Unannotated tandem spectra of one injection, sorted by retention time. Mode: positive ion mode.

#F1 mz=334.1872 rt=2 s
317.0931:999 316.0754:300 299.2309:179 171.1145:319 169.1298:319 167.0157:251 157.0640:236 149.1580:201 115.0029:307 113.1009:280 111.0596:204 101.1120:483 99.1071:271 97.0206:483

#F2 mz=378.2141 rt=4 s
360.2158:543 360.1161:414 312.2265:323 227.9014:284 177.8014:297 157.0886:349 141.0914:416 131.0708:435 123.0809:495 115.0762:505 113.0593:356 101.0598:518 99.0441:999 97.0653:752

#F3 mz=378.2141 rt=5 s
361.1331:899 360.1663:999 343.0434:138 332.2748:133 318.0760:261 314.9992:102 293.0315:137 248.1742:121 169.0730:147 157.0972:117 155.1257:114 141.0206:182 115.0480:288 96.9800:209

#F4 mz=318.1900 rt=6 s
301.1548:999 300.3321:94 283.0500:120 157.0460:301 143.0403:42 141.1645:49 125.1203:42 115.1327:73 113.0749:43 111.1451:52 109.1146:56 101.0547:64 99.1091:175 97.0943:120

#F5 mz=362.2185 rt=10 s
345.1767:999 344.3581:280 343.4087:58 327.0822:285 317.2987:63 285.0872:132 232.2305:76 157.0971:119 123.0958:96 115.0597:70 113.0120:138 101.0509:91 99.1315:146 97.1208:96

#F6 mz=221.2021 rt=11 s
204.1586:143 203.1398:999 193.2095:219 177.2001:71 165.2116:62 163.1251:179 161.1490:49 149.0317:40 147.1234:63 133.0235:34 125.0956:40 123.1190:32 121.1335:48 112.9883:35

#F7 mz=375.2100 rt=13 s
358.1772:493 357.2208:999 347.3595:106 340.2243:88 339.1882:167 331.8621:104 331.0453:195 329.2551:223 317.2783:152 315.0387:321 271.1870:154 261.1217:158 255.1815:129 213.2343:117

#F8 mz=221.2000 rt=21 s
204.1895:32 203.1345:999 177.2302:67 175.1206:191 165.1979:76 163.0725:99 161.9634:30 161.1958:140 150.0417:29 133.1411:44 125.0706:30 119.1164:31 113.0584:75 109.1147:47

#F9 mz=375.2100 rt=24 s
358.1419:721 357.1835:999 340.2159:151 339.2751:209 331.0692:189 329.3144:97 318.9936:233 318.0177:101 317.0062:170 315.2311:264 290.9864:156 287.1921:137 277.0409:145 255.0791:274

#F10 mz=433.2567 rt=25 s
416.2505:818 415.1774:999 398.2007:139 397.1959:212 388.9736:331 375.1833:125 373.0782:339 345.1950:178 322.7845:137 320.9261:381 289.2485:140 275.0812:159 211.0400:141 127.1701:132

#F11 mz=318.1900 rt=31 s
318.1938:149 301.1170:999 300.0748:98 283.1082:137 243.0364:70 203.1101:42 169.1577:74 157.0125:319 154.9797:45 115.1315:63 113.0788:47 101.1404:55 99.0745:171 97.0645:114

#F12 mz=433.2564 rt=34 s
416.2515:978 415.1496:999 398.2396:132 397.2731:147 389.1945:219 375.2704:148 373.1248:250 345.1545:125 322.9460:222 320.9363:127 289.2787:164 275.2000:114 211.1334:120 197.1676:114

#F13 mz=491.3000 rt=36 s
491.3004:999 474.2500:300 473.3151:545 472.6571:121 456.2805:229 455.2987:128 447.3202:110 433.2087:234 431.1529:327 429.3850:92 417.2090:92 406.7451:121 403.2186:267 371.2044:190

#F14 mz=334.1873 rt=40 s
334.1863:343 317.1345:999 316.1637:336 299.1107:199 171.1057:437 169.0927:235 157.0079:190 149.0858:203 115.0485:223 113.1178:280 111.0499:140 101.1031:314 99.0356:150 97.0480:301

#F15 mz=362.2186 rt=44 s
345.1288:999 344.1228:247 327.1038:185 302.1034:76 299.2458:70 285.1590:60 215.1526:55 157.1459:82 123.1042:71 115.1075:56 112.9943:96 101.1012:50 99.0654:103 97.0602:106

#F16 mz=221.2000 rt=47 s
204.1020:94 203.1246:999 193.0230:188 179.1479:100 177.2097:47 175.0942:314 163.0989:166 162.1306:49 157.0937:55 133.1222:69 125.0904:74 123.1135:55 113.1490:47 111.0497:62

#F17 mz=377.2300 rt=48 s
360.1558:215 359.2068:999 349.3543:73 342.2905:109 341.1807:108 332.6839:182 331.1492:154 319.1111:231 317.1001:279 301.3101:82 289.2145:124 237.1634:60 205.2602:60 179.0134:60

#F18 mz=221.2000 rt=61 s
203.1260:999 193.1546:222 179.0628:286 177.1914:94 175.1507:334 165.1368:52 163.0578:339 162.1094:65 161.1769:385 151.1514:44 145.0880:53 139.0977:42 133.1617:42 121.1559:62

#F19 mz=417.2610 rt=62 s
417.2554:999 400.9514:311 400.2043:608 399.2089:800 373.0072:168 371.3241:114 361.1207:214 359.3152:159 357.1678:284 355.1961:111 343.2212:101 329.2654:306 319.1968:100 313.2267:113

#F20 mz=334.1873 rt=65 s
317.1693:999 316.1913:254 299.2375:199 171.0973:328 169.1434:261 167.0554:173 157.0823:189 149.1606:181 113.1534:205 111.0111:155 109.1275:180 101.0625:356 99.0092:196 97.0981:322

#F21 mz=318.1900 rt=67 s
301.0963:999 300.2708:123 283.1898:103 243.0526:81 169.0395:95 157.0422:281 143.1063:36 127.1007:37 113.0625:68 109.1280:67 101.0902:48 99.1114:140 97.0234:134 95.0718:53

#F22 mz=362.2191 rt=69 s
345.1360:999 344.1948:261 327.1724:153 326.3285:52 302.9953:64 302.1900:59 285.2361:72 275.2101:54 157.0841:142 123.1205:64 115.1109:79 113.0762:144 101.0944:50 99.1186:99

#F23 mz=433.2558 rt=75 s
416.3649:578 415.2138:999 405.3561:118 398.1950:129 396.9781:171 389.2085:199 375.3370:110 373.2419:235 359.0646:234 345.0407:178 322.8280:184 321.0818:117 289.1730:153 275.2026:168

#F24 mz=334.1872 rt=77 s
317.1332:999 316.1797:394 299.1206:254 257.1350:152 171.1066:404 169.1196:298 167.1261:242 149.1501:203 123.1399:203 115.0599:319 113.1171:198 101.0588:339 99.0715:255 97.0774:440

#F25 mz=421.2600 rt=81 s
404.1895:191 403.2608:999 386.2972:91 385.2184:126 379.1960:69 377.0519:114 375.2970:71 363.1956:245 361.2974:219 333.2409:90 323.0635:71 307.2002:93 291.0227:75 191.0052:65

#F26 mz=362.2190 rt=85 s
345.1699:999 344.1796:274 327.2630:230 318.1682:53 299.2221:51 295.2680:57 285.2836:67 215.0884:51 157.0134:137 127.1439:58 115.1309:53 113.1474:145 111.0878:53 99.0918:135

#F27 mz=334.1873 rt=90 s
317.1696:999 316.2516:316 299.1465:231 171.1798:320 169.1294:285 157.0448:227 149.1172:219 131.0890:154 123.0542:196 115.0266:269 113.1193:305 101.1401:372 99.0607:250 97.1006:393

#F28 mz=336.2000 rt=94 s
319.1440:735 318.2228:999 301.1359:384 291.1907:110 278.2636:165 276.0959:108 222.1377:117 169.1625:108 137.0690:112 131.1323:122 123.1446:199 115.1438:130 101.1286:125 97.1209:120

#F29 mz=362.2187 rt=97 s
362.2162:222 345.2449:999 344.2865:320 327.2757:163 303.2097:55 302.2321:96 299.1362:63 285.2045:52 232.0393:66 157.0602:126 115.0916:85 113.0967:123 99.1307:147 97.0521:109

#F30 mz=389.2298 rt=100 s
372.1357:549 371.2364:999 354.2411:87 353.1842:121 345.0752:172 343.2274:184 333.1454:83 331.2740:171 329.0152:256 327.3664:82 301.1102:119 277.1453:85 275.1931:76 269.1362:102

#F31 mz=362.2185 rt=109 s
345.2306:999 327.2297:139 319.2386:74 303.0323:64 302.2640:115 285.2156:100 277.1685:72 275.1534:67 157.0564:131 123.1368:65 113.0845:102 101.1401:87 99.0725:132 97.0483:168

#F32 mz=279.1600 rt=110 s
279.1575:520 262.2750:39 261.1911:736 247.1722:35 243.3016:123 237.1028:54 235.1487:39 233.1851:81 221.1582:109 219.1009:106 205.0786:999 149.1212:222 121.1203:36 109.0623:57

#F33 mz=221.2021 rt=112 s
204.1769:129 203.1204:999 185.2209:60 179.1484:216 177.1945:120 175.2044:641 165.2027:64 164.1246:42 163.1361:350 162.0798:36 147.1826:72 113.1008:120 111.1367:73 109.1366:124

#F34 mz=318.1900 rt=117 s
301.1490:999 300.0992:111 283.1553:97 255.1090:39 243.1441:76 169.0526:68 157.0272:332 125.1108:41 115.1272:51 113.0996:46 109.0999:55 101.0286:54 99.0540:123 95.1034:59

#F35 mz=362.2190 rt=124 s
354.1891:290 345.1542:462 344.3141:96 339.7173:999 327.2076:82 285.1404:45 214.8673:45 157.0514:49 147.0350:33 113.0264:39 103.0541:66 101.0845:30 99.0525:47 97.0576:37

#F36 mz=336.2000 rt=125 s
328.2585:66 319.2072:999 318.2089:672 304.3011:75 301.2092:407 300.3489:79 279.1642:71 269.2338:98 201.1313:73 157.1334:72 131.1141:64 123.0772:273 113.1097:73 101.1376:80

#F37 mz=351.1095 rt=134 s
334.2435:202 333.2471:999 319.0692:116 315.2910:134 308.2450:303 307.2190:71 293.0976:513 291.0916:100 267.2455:84 249.1509:92 218.2778:96 211.0997:253 160.9994:96 151.0661:74

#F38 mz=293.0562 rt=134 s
275.0088:633 260.9857:979 242.9898:146 235.0850:21 215.0477:999 197.0677:438

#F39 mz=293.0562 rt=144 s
275.0223:518 260.9929:999 242.9222:108 215.0434:949 197.0072:397

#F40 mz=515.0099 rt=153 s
269.0000:473 186.9964:999 104.9927:344

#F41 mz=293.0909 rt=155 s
293.0939:999 275.1682:79 260.9838:113 242.9853:17 215.0927:100 197.0456:33 129.0157:70

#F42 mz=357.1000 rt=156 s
348.6911:597 340.2327:29 339.1344:23 297.0374:198 275.0854:71 193.0632:999 187.1142:25

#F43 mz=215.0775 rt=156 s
198.0865:22 197.1545:95 185.1408:69 183.0896:44 165.1315:189 155.0456:28 137.1420:31 119.0621:999 101.0633:163 97.1150:98

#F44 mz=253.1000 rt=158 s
236.0631:999 210.0850:492

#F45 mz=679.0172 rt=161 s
268.9998:999 186.9963:471 104.9925:109

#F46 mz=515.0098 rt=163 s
268.9997:468 186.9962:999 104.9926:334

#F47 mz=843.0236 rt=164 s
761.0590:327 760.3853:55 678.9856:999 596.9899:42 514.9746:131

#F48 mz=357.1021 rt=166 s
348.8559:34 297.0800:158 275.1372:207 193.0899:999 187.0649:25

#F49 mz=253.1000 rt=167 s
236.0416:999 210.0886:373

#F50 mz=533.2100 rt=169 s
400.6704:24 358.8083:24 349.0170:21 344.0513:21 319.0645:24 286.9430:33 286.1862:24 279.1020:514 278.0993:999 277.0960:733 134.0672:21 131.0263:21 128.9539:92

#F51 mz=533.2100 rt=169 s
369.1576:27 279.0962:616 278.1079:999 277.1448:642

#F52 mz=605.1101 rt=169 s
299.0780:30 277.0959:168 268.9999:489 256.0743:23 186.9964:999 128.9543:46 104.9926:331

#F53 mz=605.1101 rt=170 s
545.0892:293 523.0956:71 441.1681:42 350.9626:999 277.0607:38 268.9921:176

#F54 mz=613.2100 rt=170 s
604.7358:57 595.3351:58 583.3990:44 569.1317:55 555.1949:45 553.1436:228 546.6579:44 540.9669:34 531.1682:999 530.1197:98 483.2717:53 449.0786:77 359.1890:538 277.0162:105

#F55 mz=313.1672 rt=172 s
295.9760:75 295.2284:375 285.2321:55 281.0700:999 268.9963:273 267.2589:96 255.1088:87 253.2324:80 238.2790:72 231.1131:120 226.9936:149 195.1177:205 181.1304:204 171.1613:58

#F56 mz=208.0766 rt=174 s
189.1228:24 180.1371:999 176.0670:36 166.1475:72 165.1833:402 164.0547:55 163.1765:41 148.1014:40 109.1479:28 58.0214:31

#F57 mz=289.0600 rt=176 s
289.0567:672 247.0459:999 246.0525:197 245.0491:33

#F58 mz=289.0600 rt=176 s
271.2471:140 261.2927:40 257.2865:35 247.9570:38 247.0454:999 246.1173:162 245.1869:50 243.0646:38 231.2331:29 229.2293:36 159.1433:69 157.0859:49

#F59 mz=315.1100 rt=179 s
297.1868:507 283.1105:777 283.0123:999 255.1585:259 255.1150:355 231.7549:179 226.1814:208 219.0395:406 217.1238:357 215.1065:174 187.1132:257 183.0637:157 165.0900:162 121.0652:334

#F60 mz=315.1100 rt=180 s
298.2458:111 297.1280:999 287.1865:117 283.1430:482 279.1311:81 273.1980:113 272.1904:76 269.1270:190 255.1853:327 227.1791:91 217.0997:121 209.1773:90 187.0911:123 165.1324:72

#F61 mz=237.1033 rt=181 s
220.1611:110 219.1075:236 218.1251:42 209.0898:89 208.1115:154 201.2019:33 195.0288:30 194.0886:999 191.1238:35 181.1589:47 179.1705:60 177.2021:79 167.2044:48 104.0526:69

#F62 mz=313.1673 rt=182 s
295.1700:30 294.2646:20 281.0933:995 280.1291:21 249.0669:999 238.0880:31 195.1006:20 183.0640:44 181.0845:124

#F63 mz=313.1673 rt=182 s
313.1712:203 295.1898:132 281.1031:999 267.2243:26 255.2728:23 253.2230:42 183.0534:26 181.0877:32

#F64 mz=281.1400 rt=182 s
281.1375:51 249.1157:39 249.0672:999 221.1234:361 220.1172:163 206.1123:70 205.1062:65 189.0969:26 188.0909:26

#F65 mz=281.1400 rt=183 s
263.1346:172 249.1046:999 248.0956:408 235.1508:20 221.1020:177 220.1484:76 206.1111:125 205.1259:164

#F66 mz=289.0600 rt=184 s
289.0566:679 247.0458:999 246.0524:176 245.0492:32

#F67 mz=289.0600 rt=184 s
271.2475:145 261.3007:36 248.0398:75 247.0457:999 246.1252:211 157.1588:114

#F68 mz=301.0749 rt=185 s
301.0790:999 284.2869:17 283.1494:49 282.2546:5 273.2801:12 269.2013:10 265.1963:7 259.0726:218 255.2809:10 245.1125:5 241.1450:10 240.2219:5 231.1219:9 213.1152:8

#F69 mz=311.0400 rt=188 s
311.0387:999 293.2602:62 279.1728:8 279.0743:5 189.0870:9 171.1001:6 149.1322:5 128.0585:9 100.1123:15

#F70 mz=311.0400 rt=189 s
293.2640:999 292.2281:54 283.2356:45 279.2182:44 275.2340:42 265.2709:61 251.1978:157 237.1696:46 223.1758:77 211.1864:39 189.1743:144 181.0988:41 128.0714:425 85.1092:211

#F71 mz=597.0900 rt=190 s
392.9003:31 374.9997:33 331.0243:48 311.0384:896 310.0452:66 309.1586:35 309.0415:999 197.0755:33 177.1124:82 176.1151:34 171.1399:38 133.0865:149 127.0125:32 103.0388:45

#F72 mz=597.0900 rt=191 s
588.8918:41 588.0358:38 579.4217:51 539.1872:20 537.2994:23 311.0199:999 310.0456:105 309.0428:984

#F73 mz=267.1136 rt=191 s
250.0776:999 249.2766:212 231.1708:26 225.2015:26 224.1175:535 222.1838:21 221.1395:31 209.1147:56 207.1133:32 203.1017:21 179.1533:24 169.1137:71 123.0396:52

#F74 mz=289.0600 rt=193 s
289.0563:679 247.0456:999 246.0522:152 245.0490:28

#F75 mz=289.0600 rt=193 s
271.2622:48 248.1872:59 247.0560:999 246.1761:56 245.1255:43

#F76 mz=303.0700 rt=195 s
303.0723:631 261.0614:999 260.0680:300 259.0646:52

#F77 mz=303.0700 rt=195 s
286.1629:66 285.1771:447 271.1849:27 270.3280:80 267.2488:37 261.0593:999 260.1355:188 259.0934:55 257.2836:47 243.2487:26 145.0653:127 143.1571:102

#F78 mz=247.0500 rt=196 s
211.1308:925 210.0802:999

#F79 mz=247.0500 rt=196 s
230.2023:60 229.1219:999 219.1742:259 215.0833:64 211.2083:127 205.1536:282 203.1945:187 201.2185:106 191.2214:77 189.2017:104 187.1725:184 173.1837:148 145.0304:57 124.1427:269

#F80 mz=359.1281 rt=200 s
342.1940:398 341.1812:999 327.1511:175 324.2674:122 323.3192:128 317.2367:133 313.1783:150 301.2377:135 299.2630:343 297.2720:127 289.1867:221 288.1662:221 285.1585:138 271.1867:155

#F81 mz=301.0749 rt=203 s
284.2186:45 283.1526:355 273.1631:122 269.2001:70 265.2147:36 259.0588:999 243.2193:56 241.0627:206 240.2596:56 231.0762:26 227.1822:25 215.1073:30 213.1202:51 173.1946:36

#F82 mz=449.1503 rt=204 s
440.7744:156 431.3033:53 393.6767:24 393.0609:999 377.6801:74 348.8577:23

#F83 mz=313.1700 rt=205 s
295.1724:739 285.1873:447 271.1685:670 267.1768:178 253.1608:262 243.1400:590 209.0804:145 195.0988:198 183.1021:248 183.0636:447 181.0844:999 175.0155:183 169.0863:281 123.0800:145

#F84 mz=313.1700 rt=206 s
296.1472:86 295.1455:999 285.2699:176 281.2081:126 277.1942:121 271.1284:173 267.1072:185 257.1088:89 255.1212:136 253.1104:294 225.1740:185 184.1324:463 183.0992:530 181.1326:114

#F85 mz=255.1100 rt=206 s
238.0748:88 237.1196:64 237.1001:65 237.0752:110 219.1026:98 209.1181:82 209.0795:77 195.1405:95 195.1027:71 194.0973:80 181.0846:81 116.0931:109 115.0729:999 110.0651:82

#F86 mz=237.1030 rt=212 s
220.0899:103 219.1322:889 218.1562:47 209.1671:73 195.1456:68 194.0866:999 191.1432:108 181.1061:44 179.0816:160 177.1627:174 163.1832:52 137.1578:71 123.1594:78 104.0129:156

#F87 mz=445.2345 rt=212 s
436.6803:131 429.1773:112 428.3343:999 427.3634:458 409.3822:37 403.2317:21 401.2853:28 399.3663:32 387.2205:35 385.1262:49 313.0745:28 271.3169:43 197.1675:22

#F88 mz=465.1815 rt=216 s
447.2432:24 433.0999:999 409.1085:345 408.3326:24 387.1402:619 377.0593:29 331.1834:34

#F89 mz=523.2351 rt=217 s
514.8944:376 514.2371:999 506.1261:132 505.3245:322 504.6658:71 491.1544:69 465.1984:382 463.2414:152 461.3614:52 458.7620:508 443.9847:244 415.8827:124 415.0554:621 393.1152:52

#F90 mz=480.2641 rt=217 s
480.2702:256 463.1660:999 424.1298:608 407.1032:240 400.2023:122 369.1838:619 313.1209:215 195.0428:147 181.0269:113 179.0468:73 133.0867:289 123.0804:71 111.0125:69 103.0384:84

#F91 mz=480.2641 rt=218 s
474.2386:53 471.9437:429 471.1905:179 463.1161:999 462.3441:209 461.4861:80 425.1526:155 424.1254:173 422.1752:54 421.2122:63 420.1713:119 415.9975:84 415.1369:95 400.3022:552

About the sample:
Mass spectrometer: LTQ Velos ETD
Study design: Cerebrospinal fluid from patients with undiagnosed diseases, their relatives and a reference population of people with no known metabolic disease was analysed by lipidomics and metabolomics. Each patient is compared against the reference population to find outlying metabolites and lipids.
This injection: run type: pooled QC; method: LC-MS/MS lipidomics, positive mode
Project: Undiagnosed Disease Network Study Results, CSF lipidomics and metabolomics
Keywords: metabolomics, lipidomics, rare disease, cerebrospinal fluid, undiagnosed diseases
